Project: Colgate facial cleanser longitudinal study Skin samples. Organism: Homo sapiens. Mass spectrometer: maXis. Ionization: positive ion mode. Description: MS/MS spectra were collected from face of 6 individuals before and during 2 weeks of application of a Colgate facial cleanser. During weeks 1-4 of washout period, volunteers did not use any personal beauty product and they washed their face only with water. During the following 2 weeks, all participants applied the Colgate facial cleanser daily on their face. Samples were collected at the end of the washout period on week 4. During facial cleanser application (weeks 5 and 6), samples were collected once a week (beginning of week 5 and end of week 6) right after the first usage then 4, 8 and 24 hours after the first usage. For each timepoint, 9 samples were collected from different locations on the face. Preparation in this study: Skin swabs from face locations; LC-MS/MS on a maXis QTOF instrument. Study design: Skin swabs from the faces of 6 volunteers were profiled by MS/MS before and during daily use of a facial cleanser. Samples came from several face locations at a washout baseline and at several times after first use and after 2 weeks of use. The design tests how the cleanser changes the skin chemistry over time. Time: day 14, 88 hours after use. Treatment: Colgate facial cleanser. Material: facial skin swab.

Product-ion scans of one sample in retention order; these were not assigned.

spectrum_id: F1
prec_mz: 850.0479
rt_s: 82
mz: [299.932, 318.919, 319.937, 359.942, 431.937, 561.998, 563.971, 592.022, 655.979, 675.971, 696.001, 808.003, 809.014, 850.050]
h: [7, 7, 11, 6, 7, 6, 7, 6, 6, 15, 7, 100, 12, 60]

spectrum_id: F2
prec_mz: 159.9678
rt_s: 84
mz: [86.106, 97.968, 111.874, 141.959, 159.969]
h: [20, 29, 15, 17, 100]

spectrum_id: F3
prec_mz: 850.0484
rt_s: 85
mz: [185.951, 228.911, 229.916, 230.926, 248.917, 299.926, 319.947, 359.948, 543.958, 543.999, 675.990, 807.997, 809.008, 850.036]
h: [6, 4, 4, 4, 7, 4, 6, 5, 6, 4, 7, 100, 18, 32]

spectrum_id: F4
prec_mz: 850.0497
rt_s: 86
mz: [227.934, 245.942, 299.934, 320.954, 323.265, 432.940, 524.059, 543.972, 563.969, 655.989, 675.979, 808.001, 809.019, 850.057]
h: [5, 5, 5, 3, 3, 3, 3, 3, 9, 3, 12, 100, 19, 34]

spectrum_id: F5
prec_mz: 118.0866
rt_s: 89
mz: [118.086, 118.121]
h: [100, 12]

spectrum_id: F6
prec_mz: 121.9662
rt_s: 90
mz: [117.001, 121.963]
h: [19, 100]

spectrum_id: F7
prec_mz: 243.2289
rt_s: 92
mz: [89.061, 101.063, 121.958, 143.115, 180.101, 181.046, 182.124, 183.166, 192.999, 206.194, 219.197, 236.990, 243.229]
h: [28, 33, 27, 25, 19, 22, 20, 33, 23, 19, 20, 24, 100]

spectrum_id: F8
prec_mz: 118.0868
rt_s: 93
mz: [116.969, 118.088, 118.573]
h: [14, 100, 4]

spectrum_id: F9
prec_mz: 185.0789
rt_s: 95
mz: [86.099, 140.993, 142.960, 159.972, 160.973, 167.111, 179.975, 180.957, 185.082]
h: [7, 17, 13, 22, 16, 18, 19, 17, 100]

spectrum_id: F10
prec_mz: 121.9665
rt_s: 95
mz: [121.967, 122.061]
h: [100, 33]

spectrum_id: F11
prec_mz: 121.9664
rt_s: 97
mz: [121.965, 122.019, 122.043, 122.080]
h: [100, 14, 23, 50]

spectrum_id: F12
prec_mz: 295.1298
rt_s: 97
mz: [97.103, 120.084, 136.069, 186.093, 231.054, 252.978, 255.228, 257.243, 270.977, 277.119, 279.191, 287.072, 293.195, 295.131]
h: [23, 20, 21, 50, 19, 23, 27, 16, 15, 37, 17, 20, 15, 100]

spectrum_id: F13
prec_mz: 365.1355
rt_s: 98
mz: [186.899, 215.040, 229.023, 249.047, 283.133, 298.184, 301.148, 308.897, 317.154, 324.157, 326.018, 342.156, 343.204, 365.139]
h: [11, 29, 15, 13, 10, 13, 13, 13, 12, 30, 13, 28, 11, 100]

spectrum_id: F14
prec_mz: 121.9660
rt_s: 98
mz: [121.044, 121.966, 122.082]
h: [18, 100, 23]

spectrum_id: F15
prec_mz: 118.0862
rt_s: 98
mz: [90.905, 118.087]
h: [12, 100]

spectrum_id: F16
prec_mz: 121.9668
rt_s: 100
mz: [121.051, 121.966, 122.081]
h: [7, 100, 11]

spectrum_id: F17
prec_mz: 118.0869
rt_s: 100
mz: [118.086, 118.121]
h: [100, 23]

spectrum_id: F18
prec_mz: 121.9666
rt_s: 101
mz: [110.880, 113.963, 121.967]
h: [4, 11, 100]

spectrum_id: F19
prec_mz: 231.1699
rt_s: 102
mz: [111.117, 157.079, 184.118, 188.039, 229.151, 231.172]
h: [10, 11, 10, 9, 10, 100]

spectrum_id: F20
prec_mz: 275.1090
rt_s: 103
mz: [144.098, 174.944, 208.110, 215.136, 217.141, 225.055, 229.107, 229.997, 230.928, 239.130, 257.151, 273.094, 273.130, 275.112]
h: [14, 16, 16, 8, 9, 13, 13, 10, 12, 8, 9, 13, 9, 100]

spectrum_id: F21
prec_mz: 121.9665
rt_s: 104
mz: [105.071, 111.042, 121.967]
h: [13, 35, 100]

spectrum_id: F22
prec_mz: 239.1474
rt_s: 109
mz: [89.058, 97.105, 105.035, 109.100, 123.115, 133.089, 151.105, 156.080, 191.068, 205.204, 221.082, 223.224, 226.088, 239.151]
h: [16, 12, 13, 6, 14, 14, 13, 15, 12, 12, 9, 15, 10, 100]

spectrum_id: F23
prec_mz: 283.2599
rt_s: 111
mz: [111.115, 125.095, 171.140, 177.163, 223.125, 225.097, 225.221, 237.222, 239.148, 240.179, 243.233, 247.129, 265.258, 283.258]
h: [22, 13, 16, 15, 13, 17, 31, 32, 12, 16, 100, 17, 11, 17]

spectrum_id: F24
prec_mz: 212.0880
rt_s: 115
mz: [85.102, 97.101, 131.973, 143.996, 145.988, 149.092, 188.966, 195.101, 212.092]
h: [27, 32, 17, 13, 17, 26, 15, 17, 100]

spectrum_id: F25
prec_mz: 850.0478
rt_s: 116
mz: [227.923, 319.932, 340.932, 440.979, 451.951, 543.961, 583.972, 635.984, 675.973, 676.010, 676.968, 807.999, 809.004, 850.046]
h: [9, 6, 5, 5, 5, 11, 6, 5, 11, 5, 6, 100, 25, 37]

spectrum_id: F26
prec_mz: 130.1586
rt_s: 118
mz: [97.001, 113.093, 130.158]
h: [7, 10, 100]

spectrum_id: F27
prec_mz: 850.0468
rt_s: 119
mz: [80.999, 216.961, 245.937, 277.933, 299.924, 403.229, 445.003, 543.961, 675.978, 676.984, 807.996, 809.004, 810.018, 850.043]
h: [4, 4, 9, 4, 16, 4, 4, 11, 10, 4, 100, 19, 5, 35]

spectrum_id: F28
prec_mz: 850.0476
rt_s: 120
mz: [206.992, 230.962, 236.958, 259.990, 317.957, 320.925, 349.174, 451.969, 543.969, 563.967, 676.006, 808.004, 808.995, 850.045]
h: [4, 4, 3, 4, 4, 4, 6, 6, 6, 5, 12, 100, 19, 42]

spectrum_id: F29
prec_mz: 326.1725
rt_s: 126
mz: [133.091, 149.130, 155.011, 215.145, 218.992, 253.150, 263.230, 279.225, 280.160, 281.167, 285.274, 307.182, 311.181, 326.170]
h: [27, 28, 15, 26, 25, 20, 18, 18, 54, 56, 23, 18, 28, 100]

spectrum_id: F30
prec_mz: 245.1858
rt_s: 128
mz: [86.099, 111.078, 139.072, 172.110, 179.099, 188.071, 198.137, 203.054, 204.016, 209.118, 209.155, 221.859, 227.116, 245.189]
h: [12, 15, 12, 10, 12, 8, 8, 11, 10, 24, 23, 11, 12, 100]

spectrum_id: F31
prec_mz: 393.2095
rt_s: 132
mz: [115.083, 131.025, 149.026, 185.083, 190.959, 215.036, 237.107, 245.116, 319.023, 327.178, 329.175, 351.129, 385.132, 393.212]
h: [6, 9, 7, 8, 6, 6, 9, 7, 6, 10, 10, 6, 7, 100]

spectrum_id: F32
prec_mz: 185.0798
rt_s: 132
mz: [123.081, 153.051, 154.063, 159.974, 160.970, 162.012, 166.103, 167.071, 170.057, 171.054, 185.083]
h: [11, 19, 35, 21, 15, 18, 22, 22, 21, 16, 100]

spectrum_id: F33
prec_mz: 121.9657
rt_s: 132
mz: [103.958, 121.967]
h: [23, 100]

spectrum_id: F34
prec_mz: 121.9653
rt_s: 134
mz: [90.946, 106.961, 121.965]
h: [8, 5, 100]

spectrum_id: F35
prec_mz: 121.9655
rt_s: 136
mz: [121.037, 121.967, 122.058, 122.098]
h: [21, 100, 15, 31]

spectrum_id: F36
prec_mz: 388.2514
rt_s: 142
mz: [176.103, 210.839, 221.136, 237.096, 243.138, 259.194, 286.187, 303.189, 311.206, 327.161, 364.180, 371.227, 372.228, 388.248]
h: [14, 13, 16, 15, 14, 18, 16, 17, 14, 13, 18, 100, 23, 51]

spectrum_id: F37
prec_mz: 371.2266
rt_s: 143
mz: [89.061, 130.056, 131.084, 133.086, 147.065, 162.997, 177.110, 221.136, 281.132, 307.131, 327.205, 328.883, 355.205, 371.227]
h: [18, 16, 13, 68, 19, 14, 54, 24, 13, 14, 26, 17, 14, 100]

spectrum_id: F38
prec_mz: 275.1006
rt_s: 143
mz: [130.068, 139.105, 156.077, 159.094, 171.133, 184.075, 202.086, 203.088, 215.134, 222.113, 228.982, 239.123, 258.077, 275.103]
h: [44, 26, 25, 66, 24, 76, 100, 43, 24, 27, 23, 24, 27, 57]

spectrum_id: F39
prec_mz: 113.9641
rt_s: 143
mz: [89.926, 90.947, 108.954, 113.964]
h: [6, 18, 20, 100]

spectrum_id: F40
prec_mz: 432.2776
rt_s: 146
mz: [133.090, 176.105, 222.128, 229.118, 243.057, 251.130, 269.015, 303.082, 321.823, 339.197, 357.128, 371.220, 393.159, 415.252]
h: [51, 17, 18, 22, 15, 17, 32, 20, 14, 16, 15, 28, 20, 100]

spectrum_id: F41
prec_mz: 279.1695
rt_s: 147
mz: [86.097, 120.080, 130.047, 133.053, 149.029, 166.085, 169.089, 187.099, 225.113, 226.147, 234.160, 237.041, 243.126, 279.172]
h: [18, 30, 7, 6, 12, 10, 9, 8, 7, 8, 6, 6, 8, 100]

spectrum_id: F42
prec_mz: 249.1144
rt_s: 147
mz: [127.077, 129.108, 145.070, 160.049, 160.895, 171.103, 172.089, 183.000, 204.075, 232.054, 232.131, 237.034, 247.209, 249.111]
h: [15, 15, 11, 17, 11, 8, 16, 14, 18, 10, 10, 17, 9, 100]

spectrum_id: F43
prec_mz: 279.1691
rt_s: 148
mz: [86.098, 103.056, 120.082, 121.082, 159.050, 166.086, 201.121, 231.127, 239.071, 243.156, 245.008, 249.887, 257.082, 277.179]
h: [100, 18, 71, 16, 23, 29, 19, 17, 17, 33, 17, 20, 17, 17]

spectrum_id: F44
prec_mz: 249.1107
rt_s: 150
mz: [107.046, 121.098, 159.079, 161.104, 163.105, 171.085, 187.076, 208.093, 210.021, 213.149, 232.114, 233.131, 245.112, 245.967]
h: [100, 43, 87, 53, 53, 93, 56, 49, 66, 60, 60, 62, 46, 50]

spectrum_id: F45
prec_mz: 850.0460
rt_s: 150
mz: [179.069, 239.090, 244.133, 299.926, 388.000, 431.950, 527.126, 583.964, 675.983, 676.991, 807.997, 808.769, 808.985, 850.043]
h: [6, 6, 5, 8, 5, 13, 5, 9, 8, 5, 100, 5, 17, 39]

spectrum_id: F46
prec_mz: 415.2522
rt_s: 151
mz: [86.097, 89.057, 99.080, 133.085, 177.113, 186.121, 211.061, 277.115, 283.171, 287.063, 292.042, 371.228, 399.208, 415.253]
h: [10, 10, 8, 42, 16, 12, 9, 10, 10, 7, 8, 15, 11, 100]

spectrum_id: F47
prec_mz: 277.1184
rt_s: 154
mz: [86.094, 120.081, 127.888, 157.065, 164.107, 166.086, 176.104, 186.090, 207.144, 231.115, 240.905, 254.103, 260.119, 277.115]
h: [10, 91, 12, 14, 9, 87, 13, 10, 14, 37, 9, 11, 9, 100]

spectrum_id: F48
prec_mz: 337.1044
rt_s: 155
mz: [86.099, 111.045, 130.121, 177.058, 205.098, 206.102, 225.090, 269.095, 277.148, 279.119, 285.149, 313.148, 315.160, 337.105]
h: [4, 6, 4, 4, 6, 6, 5, 5, 7, 5, 5, 7, 5, 100]

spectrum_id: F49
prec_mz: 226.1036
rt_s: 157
mz: [113.964, 127.074, 139.115, 151.076, 151.140, 162.089, 177.129, 179.151, 186.957, 201.963, 203.059, 209.160, 209.183, 226.105]
h: [14, 11, 8, 10, 12, 8, 10, 9, 8, 12, 8, 22, 13, 100]

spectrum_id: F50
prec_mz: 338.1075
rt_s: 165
mz: [99.082, 101.062, 133.100, 138.125, 180.009, 195.122, 199.140, 225.082, 234.054, 301.199, 329.208, 335.350, 336.174, 338.112]
h: [11, 9, 10, 10, 9, 11, 12, 11, 13, 9, 17, 12, 10, 100]

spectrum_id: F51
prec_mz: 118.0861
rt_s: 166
mz: [80.942, 91.057, 118.089]
h: [6, 6, 100]

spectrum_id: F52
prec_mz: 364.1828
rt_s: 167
mz: [86.094, 173.129, 183.109, 195.098, 201.126, 297.109, 301.153, 305.152, 322.078, 337.154, 338.183, 342.179, 346.160, 347.135]
h: [58, 62, 75, 55, 100, 55, 41, 58, 80, 42, 38, 71, 54, 43]

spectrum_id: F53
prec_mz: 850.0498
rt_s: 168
mz: [248.919, 315.075, 319.937, 359.944, 451.952, 476.098, 552.013, 563.964, 592.037, 635.960, 675.982, 808.008, 809.021, 850.044]
h: [12, 5, 9, 6, 6, 5, 6, 7, 7, 7, 20, 100, 26, 46]

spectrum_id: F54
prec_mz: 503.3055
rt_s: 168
mz: [133.088, 136.071, 159.093, 197.157, 207.129, 261.048, 265.120, 291.161, 303.084, 309.147, 326.100, 438.152, 443.170, 503.310]
h: [50, 66, 65, 46, 47, 56, 53, 52, 59, 43, 44, 46, 60, 100]

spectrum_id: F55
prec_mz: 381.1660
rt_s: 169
mz: [99.044, 143.109, 179.153, 183.099, 189.010, 189.161, 207.072, 210.107, 217.092, 275.108, 353.250, 364.161, 379.182, 381.166]
h: [9, 11, 10, 11, 9, 11, 10, 11, 9, 10, 10, 9, 15, 100]

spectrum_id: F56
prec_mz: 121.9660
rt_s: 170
mz: [103.955, 121.965]
h: [17, 100]

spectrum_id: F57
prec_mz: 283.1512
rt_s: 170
mz: [91.055, 111.080, 165.166, 181.047, 225.112, 240.237, 243.231, 245.046, 247.138, 261.238, 265.138, 267.162, 281.143, 283.150]
h: [16, 18, 14, 21, 15, 16, 57, 16, 16, 15, 30, 20, 22, 100]

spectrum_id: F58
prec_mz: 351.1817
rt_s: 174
mz: [105.066, 120.077, 130.072, 159.077, 185.134, 205.105, 236.129, 305.136, 326.150, 328.157, 335.158, 349.178, 349.222, 351.181]
h: [18, 19, 21, 17, 38, 19, 22, 23, 27, 16, 18, 20, 17, 100]

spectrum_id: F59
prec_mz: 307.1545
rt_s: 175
mz: [133.085, 139.085, 141.089, 155.076, 163.153, 200.056, 203.070, 204.963, 235.059, 257.100, 289.142, 289.193, 291.188, 307.156]
h: [21, 13, 9, 9, 11, 11, 9, 9, 9, 8, 13, 15, 8, 100]

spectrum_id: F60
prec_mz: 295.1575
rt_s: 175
mz: [89.056, 95.061, 133.086, 173.146, 177.115, 219.118, 237.228, 251.204, 252.980, 255.229, 284.143, 293.139, 293.207, 295.156]
h: [29, 20, 74, 18, 35, 18, 26, 18, 33, 27, 23, 25, 22, 100]
